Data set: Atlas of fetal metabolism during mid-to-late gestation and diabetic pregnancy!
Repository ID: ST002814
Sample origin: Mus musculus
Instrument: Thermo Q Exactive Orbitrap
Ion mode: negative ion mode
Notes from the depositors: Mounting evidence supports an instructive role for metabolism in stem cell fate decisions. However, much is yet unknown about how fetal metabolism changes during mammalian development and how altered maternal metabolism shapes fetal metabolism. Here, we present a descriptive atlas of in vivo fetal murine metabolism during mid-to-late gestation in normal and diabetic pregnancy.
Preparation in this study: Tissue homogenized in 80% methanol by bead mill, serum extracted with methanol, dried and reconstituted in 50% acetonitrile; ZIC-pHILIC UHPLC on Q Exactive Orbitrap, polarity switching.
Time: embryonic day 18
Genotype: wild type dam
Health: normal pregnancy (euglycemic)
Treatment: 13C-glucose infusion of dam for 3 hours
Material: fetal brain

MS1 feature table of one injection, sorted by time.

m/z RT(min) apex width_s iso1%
275.086 10.26 5.4e4 16 -
356.384 10.26 4.9e4 19 46
554.118 10.26 3.3e4 16 -
140.070 10.26 2.8e4 67 -
267.036 10.26 2.3e4 13 -
209.974 10.26 2.1e4 19 -
200.984 10.26 1.9e4 26 -
671.074 10.26 1.8e4 16 -
769.045 10.26 1.1e4 16 -
610.108 10.32 9.9e4 16 -
204.997 10.32 9.8e4 29 -
351.054 10.32 7.6e4 19 -
201.134 10.32 7.5e4 22 -
714.239 10.32 6.4e4 19 -
262.951 10.32 6.2e4 16 -
304.076 10.32 4.5e4 16 -
288.948 10.32 4.4e4 19 -
186.963 10.32 3.6e4 26 -
736.221 10.32 2.7e4 13 -
304.551 10.32 2.4e4 19 -
812.212 10.32 2.0e4 13 -
281.013 10.32 1.6e4 13 -
116.981 10.32 1.5e4 22 -
182.934 10.37 1.2e5 30 -
182.955 10.37 9.8e4 23 -
229.045 10.37 4.7e4 16 -
184.931 10.37 4.1e4 59 -
300.037 10.37 2.9e4 16 -
274.055 10.37 2.2e4 23 -
312.005 10.37 1.9e4 35 -
365.033 10.37 1.8e4 13 -
94.968 10.37 1.7e4 143 -
228.919 10.37 1.6e4 16 -
189.038 10.37 1.0e4 16 -
166.973 10.43 1.6e5 16 11
344.027 10.43 1.2e5 10 -
401.047 10.43 1.2e5 13 -
264.941 10.43 7.7e4 13 -
313.002 10.43 7.5e4 41 -
395.085 10.43 7.0e4 23 -
404.040 10.43 4.8e4 16 -
96.947 10.43 4.7e4 13 -
282.951 10.43 4.3e4 13 -
244.951 10.43 4.1e4 16 -
228.049 10.43 3.9e4 13 -
359.037 10.43 3.5e4 13 -
169.983 10.43 2.9e4 13 -
390.978 10.43 2.9e4 32 -
339.024 10.43 2.0e4 20 -
79.955 10.43 1.9e4 463 -
134.914 10.43 1.7e4 20 -
180.979 10.43 1.2e4 16 -
252.913 10.48 1.6e5 16 -
288.985 10.48 1.0e5 16 -
196.921 10.48 1.0e5 13 -
216.917 10.48 1.0e5 20 -
182.987 10.48 9.6e4 36 -
158.932 10.48 8.3e4 20 -
348.900 10.48 8.1e4 13 -
308.046 10.48 8.0e4 20 -
298.023 10.48 5.7e4 39 -
272.912 10.48 4.0e4 16 -
271.923 10.48 3.9e4 13 -
238.899 10.48 3.9e4 20 -
254.902 10.48 3.9e4 20 -
272.920 10.48 3.5e4 13 -
306.995 10.48 3.4e4 13 -
136.938 10.48 3.2e4 20 -
232.881 10.48 3.1e4 13 -
97.958 10.48 3.0e4 16 -
152.915 10.48 2.9e4 23 -
238.889 10.48 2.8e4 13 -
176.931 10.48 2.7e4 13 -
224.904 10.48 2.5e4 16 -
298.034 10.48 2.4e4 13 -
175.935 10.48 2.2e4 13 -
336.866 10.48 2.1e4 13 -
314.893 10.48 2.0e4 13 -
180.941 10.48 2.0e4 16 -
260.881 10.48 1.7e4 13 -
192.908 10.48 1.7e4 13 -
320.016 10.48 1.4e4 13 -
330.027 10.48 1.3e4 13 -
275.015 10.53 5.0e4 27 28
254.989 10.53 3.1e4 20 -
336.013 10.53 3.0e4 17 -
273.000 10.53 2.0e4 13 -
183.000 10.53 1.9e4 61 -
277.022 10.53 1.6e4 17 -
298.044 10.53 1.3e4 16 -
625.181 10.53 1.3e4 13 -
539.980 10.59 2.6e4 13 -
180.950 10.59 2.4e4 126 -
230.962 10.59 1.7e4 30 -
137.022 10.59 1.1e4 463 -
402.992 10.64 1.0e5 27 10
191.044 10.64 9.0e4 13 -
463.996 10.64 6.8e4 24 -
192.994 10.64 4.9e4 20 -
493.942 10.64 2.9e4 14 -
